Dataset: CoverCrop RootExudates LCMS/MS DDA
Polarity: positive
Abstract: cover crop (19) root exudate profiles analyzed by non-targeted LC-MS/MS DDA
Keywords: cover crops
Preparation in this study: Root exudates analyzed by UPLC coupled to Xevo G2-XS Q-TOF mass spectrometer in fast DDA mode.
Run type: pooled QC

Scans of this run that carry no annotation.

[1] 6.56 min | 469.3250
m/z | Rel. Int.
114.0923 | 100
115.0924 | 4
166.1192 | 4
196.1653 | 6
196.1766 | 4
228.1634 | 13
266.2102 | 8
279.2061 | 5
378.3112 | 8
379.2941 | 4
397.3093 | 24
398.3142 | 4

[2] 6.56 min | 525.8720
m/z | Rel. Int.
100.1124 | 6
114.0924 | 100
196.1711 | 10
212.1675 | 5
227.1755 | 6
228.1606 | 23
245.1879 | 5
266.2138 | 9
279.2089 | 11
280.2124 | 5
309.2611 | 6
368.7868 | 9
378.3117 | 6
397.3122 | 21
492.3762 | 5
492.3979 | 5
509.4109 | 6
510.3990 | 16

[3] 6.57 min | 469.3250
m/z | Rel. Int.
114.0913 | 100
132.1039 | 5
196.1707 | 11
228.1565 | 5
266.2118 | 5
279.2086 | 7
378.3126 | 5
397.3028 | 14
398.3102 | 6

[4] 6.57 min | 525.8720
m/z | Rel. Int.
100.1111 | 6
114.0912 | 100
115.0955 | 7
132.1032 | 5
196.1671 | 6
209.1626 | 8
228.1617 | 22
279.2066 | 7
309.2602 | 8
341.2442 | 8
368.7825 | 11
397.3018 | 8
397.3157 | 14
398.3105 | 9
459.8539 | 5
491.3948 | 9
492.3783 | 6
510.4000 | 8

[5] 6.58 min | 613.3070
m/z | Rel. Int.
120.0815 | 35
146.0586 | 8
184.1698 | 5
212.1646 | 33
212.1749 | 10
221.0921 | 100
432.2569 | 6
613.3146 | 5

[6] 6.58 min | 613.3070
m/z | Rel. Int.
120.0819 | 33
146.0611 | 10
212.1641 | 35
212.1781 | 8
213.1706 | 6
221.0924 | 100
222.0942 | 12
357.2162 | 5
432.2472 | 4
613.3124 | 6

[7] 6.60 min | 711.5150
m/z | Rel. Int.
114.0941 | 8
129.0700 | 7
228.1695 | 9
378.3127 | 8
396.3200 | 15
397.3076 | 100
398.3082 | 10
414.3448 | 11
509.4033 | 10
510.3887 | 25
511.3951 | 11
527.4159 | 7
580.4320 | 24
581.4468 | 9
640.4922 | 7
647.7664 | 7
693.5177 | 94
694.5214 | 42

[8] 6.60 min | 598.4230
m/z | Rel. Int.
114.0922 | 18
265.2259 | 15
266.2118 | 75
283.2393 | 49
284.2237 | 100
285.2286 | 13
297.2156 | 11
301.2479 | 11
396.3214 | 14
397.3069 | 49
398.3049 | 10
448.3560 | 9
466.3557 | 12
466.3735 | 12
467.3468 | 62
468.3533 | 21
580.4308 | 55
581.4386 | 20

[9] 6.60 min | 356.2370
m/z | Rel. Int.
100.1122 | 13
114.0909 | 100
138.1269 | 5
166.1239 | 8
166.1349 | 5
196.1630 | 4
196.1703 | 12
213.2035 | 4
266.2119 | 8

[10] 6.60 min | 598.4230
m/z | Rel. Int.
114.0911 | 18
265.2298 | 16
266.2135 | 67
267.2178 | 11
283.2396 | 61
284.2235 | 100
285.2287 | 10
301.2480 | 13
396.3211 | 19
397.3032 | 37
397.3242 | 11
448.3586 | 12
466.3639 | 17
467.3483 | 79
468.3458 | 11
580.4339 | 56
581.4305 | 15
581.4505 | 12

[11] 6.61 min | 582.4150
m/z | Rel. Int.
100.1131 | 18
114.0931 | 100
196.1689 | 24
210.1476 | 30
228.1616 | 58
296.2482 | 26
323.2342 | 16
341.2435 | 46
352.7873 | 49
353.2904 | 18
397.3081 | 30
425.3213 | 30
425.8213 | 15
444.8470 | 15
491.4009 | 16
509.9001 | 53
510.3954 | 49
573.9254 | 45

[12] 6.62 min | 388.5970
m/z | Rel. Int.
100.1124 | 13
114.0914 | 100
115.0956 | 6
166.1231 | 6
196.1694 | 15
213.1969 | 10
266.2107 | 6
326.2725 | 4
326.2908 | 4

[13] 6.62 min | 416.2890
m/z | Rel. Int.
100.1156 | 27
114.0922 | 66
135.0857 | 25
138.1322 | 25
155.1421 | 28
201.1672 | 76
211.1560 | 30
220.1916 | 24
224.0878 | 28
229.1580 | 27
241.1461 | 24
245.1201 | 26
276.7395 | 46
283.2413 | 35
326.2911 | 26
327.3011 | 27
334.2440 | 100
378.3139 | 28

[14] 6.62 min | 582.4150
m/z | Rel. Int.
114.0906 | 100
196.1734 | 28
228.1601 | 53
296.7450 | 25
341.2442 | 50
352.7859 | 43
361.3025 | 36
368.7823 | 24
397.3031 | 35
410.3047 | 20
425.3280 | 46
491.4000 | 32
509.9055 | 23
510.3951 | 70
516.8886 | 46
573.4229 | 28
573.9227 | 21
582.4079 | 23

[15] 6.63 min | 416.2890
m/z | Rel. Int.
114.0904 | 100
121.1048 | 28
130.0555 | 33
135.1207 | 51
166.1189 | 29
182.1559 | 38
196.0800 | 66
196.1710 | 54
213.1992 | 87
267.2178 | 29
296.1433 | 44
304.7569 | 35
326.2764 | 28
336.2470 | 51
342.0358 | 28
344.1817 | 42
371.1712 | 34
416.2901 | 28

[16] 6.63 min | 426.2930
m/z | Rel. Int.
83.0921 | 5
100.1153 | 8
110.0367 | 4
114.0923 | 100
155.1257 | 5
166.1226 | 9
196.1690 | 16
210.1499 | 5
213.1977 | 13
213.2052 | 4
228.1547 | 4
266.2161 | 5
279.2103 | 7
309.2656 | 5
326.2807 | 5
378.3143 | 5

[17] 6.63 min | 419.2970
m/z | Rel. Int.
69.0740 | 13
100.1155 | 25
114.0919 | 100
115.0942 | 11
149.0204 | 25
189.0550 | 16
207.0664 | 22
213.1983 | 14
220.1869 | 10
265.2261 | 8
266.2131 | 29
268.2115 | 17
276.7212 | 12
277.0789 | 10
304.7579 | 11
304.7689 | 10
378.3083 | 13
396.3290 | 15

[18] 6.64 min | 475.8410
m/z | Rel. Int.
100.1123 | 23
114.0916 | 100
184.1660 | 13
201.1945 | 12
209.1659 | 12
210.1511 | 24
213.1973 | 14
220.1857 | 11
227.1787 | 18
228.1592 | 8
248.2147 | 10
266.2082 | 8
276.7299 | 16
295.7607 | 8
297.2525 | 18
309.2516 | 8
361.3047 | 29
397.3135 | 18

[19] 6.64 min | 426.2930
m/z | Rel. Int.
100.1137 | 23
114.0917 | 100
138.1285 | 5
166.1248 | 5
196.1709 | 17
213.1971 | 11
228.1590 | 7
266.2139 | 4
268.2085 | 4
279.2137 | 7
283.2399 | 6
304.7595 | 6
322.2508 | 6
323.2480 | 4
378.3147 | 6
379.2988 | 5
396.3221 | 5

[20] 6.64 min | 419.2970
m/z | Rel. Int.
100.1103 | 40
114.0911 | 100
114.0993 | 13
149.0228 | 62
166.1229 | 19
184.1665 | 15
189.0538 | 25
197.1694 | 14
207.0660 | 46
209.1640 | 19
210.1487 | 14
247.1025 | 17
268.2218 | 13
277.0684 | 20
277.0820 | 16
297.2540 | 14
304.7612 | 13
378.3160 | 18

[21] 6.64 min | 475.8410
m/z | Rel. Int.
100.1131 | 17
114.0924 | 100
196.1642 | 13
196.1745 | 14
197.1806 | 12
201.2038 | 19
210.1500 | 26
213.1935 | 15
228.1609 | 31
266.2122 | 14
268.2147 | 12
304.7579 | 12
314.2820 | 12
352.7872 | 16
361.3058 | 20
361.8005 | 16
397.3118 | 15
403.3286 | 18

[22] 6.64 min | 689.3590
m/z | Rel. Int.
99.0491 | 38
114.0938 | 58
131.0700 | 30
314.1338 | 32
417.3270 | 27
443.3022 | 28
473.3695 | 27
509.8922 | 52
586.4402 | 38
619.4468 | 64
624.3476 | 53
630.4915 | 98
640.8843 | 31
667.4844 | 57
673.4066 | 53
679.9948 | 29
680.5121 | 100
684.6611 | 40

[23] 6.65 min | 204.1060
m/z | Rel. Int.
77.0387 | 21
77.0447 | 8
79.0548 | 40
105.0328 | 89
105.0380 | 42
122.0594 | 42
142.0785 | 32
143.0871 | 9
147.0267 | 16
148.0347 | 35
157.1015 | 100
161.0423 | 63
162.0510 | 91
163.0585 | 20
172.1247 | 12
175.0578 | 60
176.0646 | 51
177.0744 | 27

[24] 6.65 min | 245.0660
m/z | Rel. Int.
91.0598 | 48
117.0682 | 43
121.0846 | 47
122.0661 | 68
143.0849 | 52
143.0917 | 51
157.1005 | 51
161.1158 | 47
162.0507 | 47
163.0831 | 45
163.1247 | 54
174.1277 | 100
181.0941 | 48
187.1178 | 88
188.1125 | 62
188.1457 | 56
189.1479 | 66
190.0774 | 75

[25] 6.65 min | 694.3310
m/z | Rel. Int.
146.0639 | 14
233.1382 | 8
243.1102 | 20
261.1204 | 29
261.1357 | 8
329.1857 | 32
348.1591 | 9
366.1676 | 100
367.1665 | 15
426.2431 | 12
483.2210 | 13
511.2155 | 13
538.3967 | 7
622.9785 | 12
629.4731 | 7
686.5017 | 11
687.0120 | 9
694.3381 | 25

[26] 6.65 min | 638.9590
m/z | Rel. Int.
114.0921 | 44
228.1600 | 40
341.2436 | 36
425.3276 | 17
481.8542 | 19
481.8723 | 32
482.3658 | 40
509.8953 | 13
510.4010 | 41
538.4167 | 19
566.4361 | 45
566.9388 | 39
567.4374 | 14
573.4282 | 26
573.9458 | 16
629.9741 | 100
630.4706 | 64
630.9869 | 14

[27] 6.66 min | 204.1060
m/z | Rel. Int.
77.0392 | 6
79.0549 | 19
105.0337 | 51
122.0595 | 17
129.0712 | 5
142.0797 | 24
143.0862 | 5
147.0273 | 17
148.0345 | 25
156.0927 | 6
157.1013 | 100
161.0419 | 75
162.0500 | 100
163.0568 | 16
172.1256 | 19
175.0571 | 52
176.0656 | 46
177.0730 | 35

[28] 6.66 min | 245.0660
m/z | Rel. Int.
105.0361 | 43
105.0761 | 62
129.0744 | 39
135.1019 | 37
137.0989 | 49
147.1051 | 96
157.1111 | 69
160.0715 | 46
160.1160 | 39
162.1281 | 57
171.1174 | 37
174.0998 | 51
175.1380 | 73
185.0938 | 50
185.1056 | 100
187.0876 | 45
216.1742 | 45
225.2468 | 56

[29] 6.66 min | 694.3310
m/z | Rel. Int.
146.0638 | 17
233.1302 | 24
243.1098 | 30
259.1063 | 13
261.1222 | 36
329.1884 | 48
348.1524 | 14
366.1649 | 100
366.1841 | 21
454.1989 | 12
483.2213 | 24
483.2524 | 12
507.3997 | 18
538.4172 | 12
622.9835 | 25
686.4999 | 44
686.5262 | 35
687.0146 | 22

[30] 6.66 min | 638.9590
m/z | Rel. Int.
114.0910 | 66
228.1617 | 53
341.2399 | 52
454.3316 | 29
481.8621 | 61
509.8956 | 30
510.3922 | 54
516.8912 | 31
566.4396 | 78
566.9296 | 41
566.9494 | 41
567.4324 | 27
573.4308 | 75
573.9434 | 35
574.4278 | 29
629.9709 | 77
630.4703 | 100
630.9813 | 40

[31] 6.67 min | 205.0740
m/z | Rel. Int.
129.0699 | 7
142.0776 | 21
147.0265 | 16
148.0343 | 32
157.1009 | 92
158.1058 | 8
161.0414 | 76
162.0493 | 100
163.0562 | 26
172.1250 | 13
175.0575 | 58
176.0651 | 60
177.0721 | 35

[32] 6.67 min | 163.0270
m/z | Rel. Int.
91.0550 | 7
115.0540 | 7
119.0848 | 20
128.0618 | 5
147.0263 | 100
148.0332 | 69

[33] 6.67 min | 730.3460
m/z | Rel. Int.
110.0720 | 4
156.0765 | 23
203.0809 | 1
376.1616 | 15
377.1627 | 2
521.2146 | 1
712.3472 | 4
713.3467 | 1
730.3549 | 100

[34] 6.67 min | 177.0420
m/z | Rel. Int.
128.0624 | 9
129.0705 | 8
147.0267 | 55
161.0421 | 100
162.0490 | 91

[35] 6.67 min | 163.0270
m/z | Rel. Int.
91.0548 | 5
115.0551 | 9
119.0864 | 21
129.0676 | 4
147.0260 | 100
148.0334 | 72

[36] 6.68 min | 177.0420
m/z | Rel. Int.
128.0610 | 7
129.0692 | 7
147.0262 | 50
161.0419 | 100
162.0493 | 90

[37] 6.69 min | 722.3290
m/z | Rel. Int.
146.0607 | 7
233.1300 | 7
243.1076 | 9
243.1209 | 10
245.1243 | 4
261.1266 | 16
297.1114 | 9
329.1861 | 18
378.1845 | 5
394.1616 | 100
395.1677 | 15
426.2377 | 7
434.9195 | 4
511.2284 | 5
539.2106 | 14

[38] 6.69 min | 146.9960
m/z | Rel. Int.
68.9793 | 6
68.9838 | 4
77.0384 | 11
77.0439 | 8
102.0473 | 9
103.0549 | 100
104.0610 | 7
115.0552 | 47
121.0101 | 78

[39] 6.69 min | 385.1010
m/z | Rel. Int.
107.0967 | 4
123.0844 | 5
141.0439 | 6
155.9963 | 4
202.9610 | 100
203.9641 | 11
220.9728 | 59
220.9855 | 8

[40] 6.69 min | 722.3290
m/z | Rel. Int.
146.0580 | 5
233.1265 | 8
233.1382 | 5
243.1151 | 19
259.1116 | 12
261.1245 | 21
297.1042 | 5
329.1885 | 26
333.1624 | 4
394.1608 | 100
395.1632 | 17
395.1825 | 5
406.1803 | 4
426.2427 | 9
434.9177 | 6
482.1873 | 5
511.2346 | 4
539.2094 | 13

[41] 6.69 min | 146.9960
m/z | Rel. Int.
68.9773 | 8
68.9815 | 13
77.0400 | 16
91.0538 | 5
97.0079 | 5
102.0488 | 9
103.0542 | 100
104.0557 | 5
104.0643 | 7
115.0541 | 63
115.0611 | 18
121.0106 | 76

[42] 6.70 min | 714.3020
m/z | Rel. Int.
146.0602 | 7
176.1078 | 5
233.1288 | 11
233.1378 | 4
243.1124 | 19
261.1227 | 25
269.1143 | 5
333.1605 | 4
348.1578 | 8
349.1544 | 32
350.1650 | 5
361.1552 | 4
366.1659 | 100
367.1707 | 13
446.2101 | 7
454.1983 | 4
483.2231 | 11
511.2191 | 13

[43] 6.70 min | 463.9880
m/z | Rel. Int.
100.1126 | 16
114.0920 | 100
155.1314 | 18
166.1193 | 6
166.1278 | 7
196.1729 | 33
210.1479 | 11
213.1971 | 10
220.1877 | 12
228.1641 | 16
268.2121 | 10
276.7271 | 6
282.2505 | 8
324.7532 | 8
326.2754 | 8
326.2888 | 7
340.2656 | 6
397.3029 | 10

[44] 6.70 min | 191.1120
m/z | Rel. Int.
79.0562 | 11
91.0546 | 72
103.0546 | 22
105.0695 | 88
115.0546 | 21
116.0621 | 12
117.0713 | 36
118.0806 | 11
119.0858 | 100
121.0666 | 13
123.0812 | 65
133.1071 | 19
135.0822 | 49
135.1155 | 14
146.0711 | 13
147.0816 | 41
151.0502 | 11
162.1033 | 16

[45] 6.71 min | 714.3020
m/z | Rel. Int.
176.1067 | 5
215.1198 | 5
233.1272 | 11
243.1120 | 17
261.1231 | 34
269.1144 | 6
333.1592 | 5
348.1519 | 6
349.1549 | 33
350.1624 | 5
366.1652 | 100
367.1711 | 13
378.1853 | 6
406.1807 | 5
446.2094 | 9
483.2220 | 11
511.2195 | 19
714.3121 | 44

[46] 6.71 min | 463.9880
m/z | Rel. Int.
96.0807 | 7
100.1118 | 8
114.0915 | 100
155.1353 | 8
182.1567 | 7
196.1697 | 19
209.1686 | 8
212.1744 | 8
220.1839 | 9
228.1597 | 10
245.1881 | 9
309.2530 | 9
341.0129 | 7
352.7952 | 7
378.3174 | 14
397.3113 | 11
417.8353 | 7
439.3587 | 7

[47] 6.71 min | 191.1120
m/z | Rel. Int.
77.0414 | 11
91.0560 | 62
103.0560 | 11
105.0700 | 100
115.0528 | 22
117.0703 | 36
119.0865 | 90
123.0789 | 41
123.0891 | 13
129.0717 | 14
133.1003 | 16
135.0733 | 9
135.0835 | 24
135.1176 | 11
146.0694 | 9
147.0777 | 18
147.0872 | 11
151.0523 | 10

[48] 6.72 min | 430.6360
m/z | Rel. Int.
100.1122 | 27
114.0919 | 100
126.0918 | 8
149.0229 | 21
149.0314 | 17
166.1258 | 11
184.1722 | 10
196.1709 | 24
209.1660 | 19
210.1495 | 9
213.1976 | 21
220.1799 | 10
227.1771 | 9
228.1638 | 10
266.2157 | 11
322.2477 | 11
331.2143 | 13
341.2529 | 8

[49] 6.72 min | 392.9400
m/z | Rel. Int.
100.1095 | 11
100.1158 | 24
114.0905 | 100
138.1299 | 13
148.1197 | 14
172.1541 | 10
209.1664 | 22
210.1516 | 17
212.1848 | 11
213.1954 | 44
220.1854 | 13
230.2268 | 16
265.2266 | 13
268.2222 | 11
297.2576 | 10
322.2475 | 14
326.2797 | 16
343.3204 | 13

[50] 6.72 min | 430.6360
m/z | Rel. Int.
100.1113 | 14
114.0919 | 100
149.0247 | 13
155.1292 | 10
172.1556 | 8
182.1506 | 10
184.1733 | 8
196.1700 | 19
207.0656 | 11
210.1452 | 10
213.1971 | 30
227.1756 | 12
227.1876 | 9
266.2148 | 19
268.2157 | 8
322.2583 | 9
326.2813 | 20
331.2198 | 12

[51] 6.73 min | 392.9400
m/z | Rel. Int.
100.1138 | 26
114.0910 | 100
115.0935 | 9
155.1269 | 13
155.1350 | 9
166.1231 | 10
184.1778 | 16
196.1737 | 16
209.1600 | 12
209.1709 | 13
210.1476 | 9
213.1955 | 20
220.1819 | 14
227.1759 | 9
230.2254 | 10
266.2131 | 8
326.2899 | 12
378.3124 | 10

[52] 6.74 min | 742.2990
m/z | Rel. Int.
233.1296 | 10
243.1134 | 13
259.1071 | 4
261.1243 | 17
297.1086 | 6
349.1528 | 15
394.1602 | 100
395.1657 | 14
446.2105 | 7
511.2202 | 11
539.2139 | 13
540.2166 | 5
742.3088 | 38

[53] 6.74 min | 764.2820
m/z | Rel. Int.
245.1596 | 1
397.2168 | 1
542.2656 | 1
649.2659 | 1
764.2890 | 100

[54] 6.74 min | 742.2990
m/z | Rel. Int.
146.0608 | 8
233.1329 | 9
243.1150 | 18
261.1230 | 17
297.1071 | 8
349.1473 | 7
349.1586 | 15
394.1600 | 100
395.1651 | 12
446.2053 | 6
511.2214 | 14
539.2150 | 14
742.3076 | 43

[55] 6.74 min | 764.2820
m/z | Rel. Int.
269.0943 | 1
345.1581 | 1
359.1406 | 1
397.2070 | 1
538.4921 | 1
542.2600 | 1
550.4203 | 1
561.2082 | 1
606.3459 | 1
606.4348 | 1
649.5027 | 1
679.8103 | 1
743.4990 | 1
746.2873 | 1
764.2893 | 100

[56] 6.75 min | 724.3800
m/z | Rel. Int.
129.0655 | 46
129.0725 | 10
146.0609 | 66
147.0622 | 4
147.0728 | 9
147.0807 | 10
224.2011 | 15
252.1963 | 43
292.1278 | 53
292.1429 | 10
293.1329 | 10
473.2052 | 8
543.3176 | 100
544.3229 | 35
724.3879 | 6

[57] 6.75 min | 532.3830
m/z | Rel. Int.
114.0874 | 65
114.0954 | 100
184.1714 | 60
196.1724 | 41
198.1528 | 51
201.2020 | 50
210.1548 | 73
276.7193 | 43
297.2540 | 54
322.2521 | 55
341.2432 | 49
341.2592 | 51
375.3066 | 44
432.3481 | 51
459.8646 | 38
460.3795 | 60
491.4033 | 38
532.3763 | 98

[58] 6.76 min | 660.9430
m/z | Rel. Int.
151.1053 | 55
287.0822 | 60
341.2533 | 63
517.9247 | 91
519.7261 | 86
525.3135 | 58
529.7780 | 57
530.9273 | 90
533.3642 | 55
588.4662 | 100
609.5014 | 79
615.4261 | 51
621.3171 | 53
630.9836 | 57
644.4386 | 94
647.3606 | 52
652.8380 | 66
653.3544 | 56

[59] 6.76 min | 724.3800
m/z | Rel. Int.
129.0662 | 47
130.0528 | 6
146.0608 | 87
147.0648 | 6
147.0791 | 15
224.1938 | 6
224.2034 | 11
252.1971 | 54
292.1285 | 72
292.1403 | 17
473.2024 | 10
541.8897 | 4
543.3161 | 100
544.3069 | 10
544.3304 | 17
706.5702 | 8

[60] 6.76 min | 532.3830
m/z | Rel. Int.
100.1126 | 35
114.0900 | 85
114.0971 | 62
196.1736 | 41
198.1486 | 37
201.1929 | 35
210.1447 | 36
228.1604 | 100
276.7260 | 43
304.7597 | 34
318.7596 | 35
319.2601 | 30
341.2594 | 44
353.2939 | 30
432.3434 | 30
460.3788 | 61
482.3804 | 33
513.8580 | 32

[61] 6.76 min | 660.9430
m/z | Rel. Int.
131.0762 | 43
211.1147 | 45
287.1722 | 100
291.2056 | 62
294.1907 | 42
447.1994 | 38
477.3137 | 37
485.3383 | 37
514.2768 | 49
523.3917 | 42
557.2711 | 46
596.9282 | 38
599.3704 | 36
643.2515 | 36
647.2823 | 36
652.4480 | 72
652.4843 | 51
653.4729 | 60

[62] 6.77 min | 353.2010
m/z | Rel. Int.
67.0559 | 33
83.0863 | 32
114.0916 | 35
167.1105 | 29
174.1407 | 49
207.1207 | 31
226.1267 | 41
235.1306 | 73
254.0823 | 31
254.8642 | 45
261.1088 | 29
267.1232 | 29
271.0813 | 32
295.2072 | 100
307.1917 | 35
313.1055 | 57
335.2114 | 40
353.2044 | 31

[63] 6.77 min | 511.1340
m/z | Rel. Int.
149.0233 | 26
207.0655 | 21
265.1066 | 100
266.1107 | 11
287.0907 | 8

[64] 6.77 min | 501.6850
m/z | Rel. Int.
114.0898 | 32
149.0235 | 17
149.1413 | 10
166.1311 | 9
182.1584 | 11
196.1698 | 14
207.0672 | 12
229.0468 | 100
230.0479 | 10
268.2201 | 17
276.7310 | 10
331.1126 | 11
331.1327 | 9
333.2828 | 17
396.3279 | 9
397.3073 | 8
403.1055 | 13
475.3861 | 10

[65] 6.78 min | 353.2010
m/z | Rel. Int.
95.0827 | 41
114.0917 | 100
121.1030 | 37
126.0975 | 44
139.0716 | 58
157.0816 | 39
191.1295 | 37
206.0547 | 68
207.1358 | 42
215.0139 | 40
221.1247 | 46
237.1487 | 38
254.1469 | 45
266.1435 | 58
276.1458 | 40
313.0995 | 85
313.1198 | 46
353.1965 | 55

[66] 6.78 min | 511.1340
m/z | Rel. Int.
149.0233 | 27
207.0653 | 23
247.0576 | 4
265.1068 | 100
266.1117 | 12
287.0898 | 9

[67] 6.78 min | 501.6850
m/z | Rel. Int.
114.0904 | 14
149.0247 | 6
171.0086 | 4
196.1716 | 7
207.0662 | 16
213.1959 | 4
228.1587 | 7
229.0476 | 100
230.0561 | 4
266.2112 | 5
296.1592 | 4

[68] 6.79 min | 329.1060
m/z | Rel. Int.
77.0446 | 38
117.0663 | 35
134.1073 | 35
159.0825 | 22
159.1189 | 27
161.0761 | 37
169.1288 | 32
173.0996 | 20
177.0000 | 43
202.1271 | 21
216.0927 | 21
220.1205 | 46
228.1057 | 27
269.1229 | 48
269.1635 | 30
288.1747 | 100
288.2086 | 30
302.1754 | 34

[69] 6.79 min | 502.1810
m/z | Rel. Int.
114.0905 | 6
149.0239 | 5
207.0665 | 12
229.0481 | 100
230.0560 | 5
296.1458 | 4

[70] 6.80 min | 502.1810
m/z | Rel. Int.
114.0919 | 4
149.0266 | 5
207.0639 | 8
207.0745 | 6
229.0471 | 100
230.0544 | 7
296.1480 | 8

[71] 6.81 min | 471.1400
m/z | Rel. Int.
149.0237 | 100
189.0560 | 5
207.0663 | 51
265.1097 | 39
266.1079 | 5

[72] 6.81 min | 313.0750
m/z | Rel. Int.
121.1026 | 27
144.0311 | 15
173.1322 | 18
185.1052 | 25
185.1375 | 36
190.0663 | 18
198.1312 | 15
203.0834 | 18
211.1247 | 20
232.0470 | 15
253.1463 | 18
269.1649 | 17
271.1521 | 100
272.1633 | 47
274.0812 | 17
283.1264 | 24
285.1526 | 15
296.2408 | 19

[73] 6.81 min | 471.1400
m/z | Rel. Int.
149.0240 | 100
150.0277 | 6
207.0651 | 49
208.0724 | 7
265.1071 | 29

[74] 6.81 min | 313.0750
m/z | Rel. Int.
91.0532 | 41
93.0726 | 85
95.0943 | 54
105.0691 | 35
114.0923 | 49
119.0892 | 100
152.1475 | 43
153.0725 | 42
166.0997 | 39
194.1510 | 39
197.1792 | 42
201.2053 | 60
211.1147 | 40
212.1117 | 37
214.0923 | 57
243.0507 | 51
271.1439 | 42
296.2567 | 48
